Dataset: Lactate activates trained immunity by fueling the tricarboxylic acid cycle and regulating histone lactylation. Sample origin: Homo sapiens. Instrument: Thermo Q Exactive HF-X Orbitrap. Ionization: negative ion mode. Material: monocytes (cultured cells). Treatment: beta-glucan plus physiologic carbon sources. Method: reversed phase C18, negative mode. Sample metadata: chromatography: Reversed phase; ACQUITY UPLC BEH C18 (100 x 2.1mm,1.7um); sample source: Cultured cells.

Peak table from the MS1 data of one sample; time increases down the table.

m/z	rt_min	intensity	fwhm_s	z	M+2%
133.024	0.59	7.5e4	3	-	-
393.044	0.59	6.4e4	4	-	-
116.983	0.59	6.0e4	3	-	-
115.006	0.59	3.8e4	2	-	-
284.957	0.59	2.7e4	2	-	-
182.510	0.59	2.5e4	2	-	-
266.938	0.59	2.2e4	2	-	-
357.070	0.60	2.5e5	2	-	-
326.979	0.60	2.4e5	2	-	-
356.990	0.60	2.4e5	2	-	-
445.015	0.60	1.9e5	2	-	-
174.947	0.60	1.9e5	3	-	-
415.004	0.60	1.7e5	2	-	-
212.981	0.60	1.4e5	3	-	-
199.001	0.60	1.4e5	4	-	-
167.504	0.60	1.1e5	2	-	-
332.021	0.60	6.9e4	3	-	-
97.959	0.60	6.7e4	2	-	-
340.044	0.60	6.7e4	3	-	-
84.005	0.60	6.5e4	3	-	-
254.034	0.60	6.3e4	3	-	-
138.971	0.60	5.8e4	3	-	-
318.005	0.60	5.2e4	3	-	-
240.018	0.60	4.9e4	2	-	-
316.044	0.60	4.4e4	3	-	-
320.021	0.60	4.0e4	2	-	-
330.059	0.60	3.5e4	2	-	-
224.023	0.61	2.5e5	2	-	-
282.962	0.61	1.9e5	2	-	-
230.991	0.61	1.7e5	2	-	-
417.020	0.61	1.2e5	2	-	-
168.991	0.61	1.1e5	3	-	-
138.980	0.61	1.1e5	3	-	-
258.038	0.61	9.8e4	2	-	-
369.043	0.61	9.5e4	3	-	-
96.707	0.61	6.2e4	2	-	-
118.999	0.61	4.1e4	2	-	-
207.015	0.61	3.8e4	3	-	-
228.028	0.62	2.3e5	3	-	-
169.014	0.62	2.2e5	3	-	-
182.013	0.62	2.1e5	2	-	-
230.007	0.62	2.1e5	2	-	-
243.027	0.62	2.0e5	3	-	-
211.001	0.62	2.0e5	3	-	-
239.034	0.62	1.9e5	2	-	-
192.991	0.62	1.0e5	2	-	-
203.067	0.62	6.3e4	2	-	-
218.035	0.63	2.3e5	2	-	-
213.017	0.63	2.0e5	2	-	-
72.993	0.63	1.8e5	4	-	-
110.985	0.63	1.4e5	3	-	-
251.989	0.63	1.4e5	3	-	-
114.020	0.63	1.3e5	3	-	-
196.028	0.63	1.0e5	3	-	-
129.019	0.63	1.0e5	3	-	-
217.030	0.64	2.5e5	3	-	-
110.899	0.64	2.4e5	2	-	-
379.899	0.64	2.1e5	2	-	-
204.004	0.64	2.1e5	2	-	-
175.025	0.64	2.0e5	2	-	-
214.049	0.64	1.8e5	4	-	-
172.899	0.64	1.7e5	3	-	-
501.046	0.64	1.6e5	2	-	-
322.044	0.64	1.5e5	2	-	-
295.000	0.64	1.4e5	2	-	-
376.008	0.64	1.2e5	2	-	-
245.970	0.64	1.1e5	2	-	-
71.014	0.64	5.6e4	4	-	-
74.025	0.65	2.5e5	4	-	-
108.013	0.65	2.1e5	4	-	-
96.922	0.65	1.5e5	2	-	-
109.041	0.65	1.4e5	3	-	-
381.064	0.65	1.4e5	2	-	-
309.016	0.65	1.3e5	3	-	-
101.072	0.65	1.2e5	3	-	-
303.799	0.65	4.9e4	5	-	-
403.046	0.66	1.6e5	3	-	-
304.008	0.66	1.4e5	3	-	-
327.927	0.66	1.2e5	2	-	-
168.028	0.66	1.1e5	5	-	-
220.991	0.66	7.4e4	4	-	-
224.999	0.67	1.9e5	3	-	-
320.051	0.67	1.8e5	3	-	-
216.049	0.67	1.8e5	3	-	-
172.023	0.67	1.8e5	5	-	-
308.960	0.67	1.7e5	2	-	-
285.112	0.67	1.6e5	2	-	-
265.047	0.67	1.6e5	2	-	-
274.036	0.67	1.5e5	2	-	-
336.025	0.67	1.4e5	2	-	-
387.969	0.67	1.3e5	2	-	-
209.967	0.67	1.2e5	3	-	-
254.926	0.67	1.1e5	6	-	-
240.973	0.67	1.0e5	2	-	-
232.944	0.67	8.6e4	7	-	-
438.926	0.67	8.4e4	4	-	-
209.964	0.67	6.8e4	5	-	-
237.973	0.67	4.7e4	4	-	-
192.994	0.67	4.5e4	3	-	-
241.092	0.67	2.2e5	6	-	-
281.036	0.67	2.0e5	3	-	-
181.072	0.67	2.0e5	3	-	-
359.917	0.67	2.0e5	6	-	-
114.024	0.67	2.0e5	2	-	-
327.969	0.67	1.8e5	3	-	-
270.900	0.67	1.7e5	7	-	-
340.011	0.67	1.7e5	2	-	-
248.082	0.67	1.6e5	3	-	-
254.905	0.67	1.6e5	6	-	-
246.079	0.67	1.5e5	2	-	-
324.037	0.67	1.5e5	3	-	-
196.910	0.67	1.3e5	2	-	-
218.010	0.67	1.3e5	3	-	-
120.928	0.67	1.2e5	6	-	-
246.038	0.67	1.2e5	2	-	-
297.010	0.67	1.2e5	2	-	-
174.984	0.67	1.1e5	3	-	-
202.012	0.67	8.8e4	3	-	-
235.037	0.67	8.3e4	2	-	-
238.931	0.67	8.3e4	6	-	-
443.878	0.67	7.9e4	6	-	-
199.034	0.67	7.7e4	4	-	-
170.944	0.67	6.5e4	5	-	-
361.020	0.68	2.4e5	3	-	-
196.023	0.68	2.3e5	3	-	-
345.046	0.68	2.3e5	2	-	-
446.083	0.68	2.1e5	2	-	-
266.075	0.68	1.7e5	3	-	-
172.002	0.68	1.7e5	4	-	-
429.007	0.68	1.6e5	3	-	-
271.102	0.68	1.5e5	3	-	-
199.047	0.68	1.5e5	2	-	-
145.999	0.68	1.4e5	2	-	-
161.046	0.68	1.3e5	3	-	-
225.099	0.68	1.3e5	3	-	-
301.071	0.68	1.2e5	2	-	-
333.982	0.68	1.1e5	3	-	-
85.029	0.68	8.9e4	3	-	-
376.994	0.68	8.8e4	3	-	-
512.967	0.68	8.8e4	3	-	-
161.973	0.68	8.2e4	2	-	-
211.997	0.68	7.9e4	2	-	-
197.067	0.68	7.8e4	3	-	-
339.969	0.68	7.8e4	3	-	-
343.124	0.68	7.7e4	2	-	-
382.074	0.68	7.4e4	2	-	-
387.114	0.68	6.6e4	4	-	-
231.027	0.68	6.2e4	3	-	-
116.035	0.68	4.1e4	7	-	-
119.035	0.69	2.4e5	3	-	-
171.028	0.69	2.3e5	3	-	-
310.114	0.69	2.2e5	3	-	-
435.062	0.69	2.2e5	2	-	-
180.039	0.69	2.2e5	3	-	-
433.959	0.69	2.2e5	3	-	-
131.035	0.69	2.2e5	3	-	-
131.059	0.69	2.0e5	2	-	-
451.035	0.69	1.8e5	2	-	-
209.067	0.69	1.7e5	4	-	-
301.085	0.69	1.6e5	2	-	-
201.057	0.69	1.6e5	3	-	-
417.985	0.69	1.6e5	3	-	-
144.067	0.69	1.5e5	4	-	-
297.985	0.69	1.5e5	3	-	-
147.030	0.69	1.4e5	2	-	-
381.946	0.69	1.4e5	3	-	-
444.981	0.69	1.3e5	3	-	-
449.933	0.69	1.2e5	3	-	-
233.078	0.69	1.1e5	2	-	-
220.082	0.69	9.5e4	3	-	-
279.089	0.69	9.1e4	3	-	-
165.077	0.69	8.9e4	2	-	-
142.999	0.69	8.8e4	3	-	-
306.076	0.69	8.1e4	2	-	-
355.943	0.69	8.0e4	3	-	-
226.069	0.69	7.7e4	3	-	-
97.028	0.69	7.5e4	2	-	-
501.947	0.69	7.1e4	3	-	-
318.008	0.69	6.2e4	2	-	-
517.920	0.69	6.2e4	3	-	-
143.046	0.69	6.2e4	3	-	-
240.055	0.69	5.4e4	3	-	-
187.024	0.69	4.7e4	4	-	-
166.018	0.70	2.3e5	3	-	-
312.130	0.70	2.3e5	2	-	-
125.018	0.70	1.8e5	3	-	-
217.083	0.70	1.5e5	2	-	-
213.038	0.70	1.4e5	2	-	-
182.044	0.70	1.3e5	3	-	-
168.018	0.70	9.6e4	2	-	-
273.145	0.70	7.9e4	3	-	-
257.065	0.70	5.7e4	6	-	-
133.051	0.70	5.7e4	4	-	-
127.040	0.70	5.3e4	3	-	-
220.028	0.71	1.8e5	3	-	-
228.085	0.71	1.6e5	3	-	-
200.033	0.71	1.5e5	3	-	-
288.083	0.71	1.3e5	2	-	-
346.056	0.71	1.1e5	2	-	-
181.995	0.71	8.8e4	3	-	-
338.867	0.71	6.0e4	6	-	-
322.893	0.71	5.6e4	3	-	-
186.939	0.71	3.9e4	2	-	-
302.848	0.71	3.9e4	3	-	-
222.049	0.72	2.4e5	6	-	-
223.033	0.72	1.4e5	4	-	-
313.996	0.72	9.5e4	2	-	-
354.861	0.72	8.1e4	6	-	-
304.077	0.72	6.7e4	3	-	-
375.891	0.72	6.3e4	5	-	-
338.887	0.72	5.4e4	5	-	-
298.002	0.72	5.4e4	2	-	-
370.835	0.72	5.2e4	6	-	-
516.818	0.72	4.7e4	4	-	-
236.939	0.72	4.4e4	4	-	-
414.070	0.72	4.2e4	2	-	-
279.013	0.72	4.0e4	2	-	-
213.124	0.72	3.8e4	2	-	-
325.032	0.72	3.6e4	4	-	-
244.059	0.72	3.6e4	2	-	-
376.948	0.72	3.3e4	4	-	-
341.015	0.72	3.3e4	3	-	-
92.025	0.73	2.3e5	4	-	-
152.023	0.73	2.2e5	3	-	-
364.869	0.73	1.9e5	5	-	-
296.882	0.73	1.8e5	5	-	-
234.987	0.73	1.7e5	3	-	-
316.948	0.73	1.6e5	6	-	-
248.054	0.73	1.2e5	4	-	-
416.883	0.73	1.1e5	6	-	-
264.028	0.73	9.5e4	4	-	-
108.020	0.73	9.1e4	3	-	-
324.957	0.73	7.4e4	4	-	-
400.909	0.73	6.9e4	3	-	-
263.039	0.73	6.7e4	2	-	-
282.027	0.73	6.3e4	3	-	-
247.045	0.73	4.7e4	4	-	-
298.880	0.73	4.5e4	4	-	-
220.965	0.73	3.8e4	3	-	-
420.125	0.73	3.6e4	3	-	-
511.865	0.73	3.6e4	2	-	-
392.088	0.73	2.8e4	2	-	-
213.086	0.74	1.9e5	7	-	-
419.022	0.74	1.8e5	3	-	-
212.921	0.74	1.5e5	6	-	-
136.028	0.74	1.4e5	4	-	-
286.874	0.74	1.3e5	7	-	-
432.857	0.74	1.1e5	5	-	-
434.996	0.74	8.6e4	2	-	-
229.059	0.74	8.5e4	7	-	-
268.070	0.74	8.2e4	4	-	-
500.844	0.74	7.2e4	4	-	-
484.870	0.74	5.7e4	4	-	-
502.982	0.74	5.4e4	2	-	-
366.867	0.74	5.0e4	4	-	-
487.009	0.74	4.6e4	3	-	-
430.043	0.74	4.6e4	2	-	-
308.983	0.74	4.1e4	3	-	-
302.954	0.74	3.7e4	4	-	-
584.806	0.74	3.6e4	2	-	-
320.901	0.74	3.2e4	3	-	-
287.001	0.74	3.0e4	4	-	-
384.935	0.74	1.8e4	2	-	-
282.084	0.75	1.2e5	4	-	-
134.047	0.75	1.0e5	9	-	-
232.005	0.75	8.3e4	4	-	-
286.090	0.75	7.1e4	4	-	-
380.843	0.75	6.2e4	3	-	-
302.065	0.75	3.8e4	2	-	-
152.978	0.75	2.6e4	4	-	-
252.913	0.75	2.6e4	4	-	-
84.991	0.76	6.6e4	9	-	-
150.040	0.76	2.2e4	17	-	-
159.114	0.76	2.0e4	3	-	-
100.040	0.76	1.8e4	6	-	-
276.031	0.76	1.5e4	6	-	-
172.025	0.77	1.1e4	6	-	-
129.019	0.79	2.7e4	20	-	-
290.172	0.79	1.4e4	9	-	-
238.129	0.80	1.5e4	4	-	-
111.009	0.80	1.1e4	8	-	-
96.972	0.80	1.1e4	4	-	-
268.103	0.80	1.1e4	5	-	-
159.979	0.80	1.0e4	13	-	-
260.057	0.81	6.7e4	7	1	-
306.117	0.81	3.2e4	4	-	-
131.013	0.81	2.6e4	5	-	-
330.078	0.81	1.4e4	3	-	-
174.947	0.81	1.2e4	8	-	-
273.049	0.81	1.2e4	4	-	-
320.036	0.81	1.1e4	3	-	-
128.957	0.81	1.1e4	3	-	-
253.093	0.81	1.0e4	4	-	-
194.103	0.82	2.1e5	10	-	-
122.025	0.82	8.5e4	20	1	-
282.155	0.82	4.8e4	4	-	-
317.139	0.82	3.7e4	4	-	-
341.100	0.82	1.8e4	5	-	-
205.035	0.82	1.3e4	6	-	-
158.979	0.83	7.8e4	18	-	-
174.002	0.83	2.1e4	5	-	-
160.976	0.83	1.2e4	12	-	-
333.094	0.85	6.1e4	3	1	-
257.066	0.85	1.6e4	3	-	-
151.040	0.85	1.5e4	3	-	-
239.115	0.85	1.3e4	10	-	-
352.121	0.85	1.0e4	6	-	-
357.055	0.87	1.1e4	3	-	-
265.019	0.88	3.6e4	3	-	-
149.047	0.88	1.7e4	2	-	-
208.985	0.88	1.0e4	10	-	-
173.009	0.89	1.7e5	6	1	-
151.028	0.89	1.6e5	2	-	-
108.020	0.89	6.6e4	7	-	-
92.025	0.89	3.9e4	2	-	-
274.177	0.89	1.2e4	7	-	-
174.956	0.90	2.0e5	10	-	-
154.999	0.90	7.4e4	16	-	-
368.077	0.90	1.5e4	13	-	-
126.936	0.90	1.5e4	6	-	-
278.938	0.90	1.3e4	9	-	-
128.933	0.90	1.2e4	5	-	-
194.049	0.91	1.9e4	12	-	-
171.008	0.91	9.7e3	9	-	-
75.009	0.92	1.4e5	3	-	-
94.981	0.92	4.4e4	8	-	-
151.021	0.92	3.7e4	5	-	-
117.019	0.92	3.0e4	22	-	-
150.992	0.92	1.2e4	7	-	-
151.023	0.93	8.5e4	6	-	-
115.004	0.93	5.8e4	13	-	-
130.984	0.93	1.5e4	16	-	-
146.939	0.94	1.6e5	11	-	-
181.995	0.94	3.9e4	8	-	-
187.109	0.94	1.3e4	9	-	-
149.047	0.96	1.9e4	5	-	-
196.028	0.96	2.6e4	8	-	-
134.018	0.96	2.1e4	15	-	-
236.004	0.96	1.8e4	8	-	-
102.949	0.97	4.4e4	13	-	-
160.062	0.97	2.2e4	8	-	-
174.956	0.98	2.4e5	19	-	-
75.009	0.98	1.5e5	4	-	-
108.020	0.98	7.9e4	2	-	-
127.040	0.98	5.4e4	7	-	-
88.988	0.98	4.7e4	7	-	-
184.073	0.98	3.8e4	7	-	-
82.954	0.98	2.3e4	13	-	-
83.050	0.98	1.6e4	5	-	-
140.083	0.98	1.2e4	6	-	-
189.034	0.98	1.0e4	5	-	-
177.023	0.98	1.0e4	7	-	-
84.951	0.98	9.5e3	15	-	-
341.015	0.99	4.9e4	15	1	11
201.136	0.99	2.2e4	10	-	-
88.040	1.00	1.6e5	11	-	-
151.023	1.00	1.4e5	9	-	-
210.008	1.00	1.1e5	5	1	5
203.050	1.00	3.9e4	7	-	-
151.035	1.00	3.5e4	3	-	-
248.114	1.00	3.2e4	5	-	-
151.015	1.00	3.0e4	10	-	-
382.100	1.00	2.0e4	4	-	-
208.028	1.00	1.7e4	9	-	-
362.041	1.00	1.7e4	5	-	-
267.065	1.00	1.4e4	12	-	-
218.097	1.00	1.3e4	11	-	-
188.093	1.00	1.1e4	7	-	-
152.023	1.02	2.3e5	9	-	-
117.056	1.02	5.5e4	12	-	-
346.056	1.03	4.5e4	4	-	-
194.013	1.03	1.8e4	6	-	-
92.025	1.04	1.4e5	4	-	-
199.025	1.04	1.3e5	5	1	-
370.137	1.04	9.2e4	17	1	-
151.020	1.04	5.6e4	8	-	-
190.018	1.04	3.8e4	5	-	-
135.027	1.04	3.3e4	2	-	-
253.130	1.04	2.0e4	7	-	-
151.153	1.04	1.6e4	4	-	-
151.539	1.04	1.1e4	10	-	-
288.083	1.05	6.1e4	5	1	-
90.028	1.05	4.7e4	4	-	-
217.119	1.05	2.8e4	15	-	-
112.040	1.05	1.4e4	10	-	-
204.033	1.06	1.3e4	9	-	-
108.020	1.07	1.4e5	5	-	-
151.035	1.07	4.0e4	4	2	-
216.088	1.07	3.5e4	8	-	-
276.040	1.07	3.3e4	13	-	-
234.956	1.07	1.3e4	8	-	-
151.022	1.08	1.6e5	6	-	-
136.028	1.08	1.3e5	6	1	-
283.068	1.08	3.3e4	5	-	-
244.130	1.08	1.6e4	5	-	-
163.040	1.08	1.5e4	7	-	-
150.515	1.08	1.5e4	9	-	-
144.030	1.08	1.3e4	6	-	-
232.028	1.08	1.1e4	7	-	-
457.062	1.08	1.0e4	11	-	-
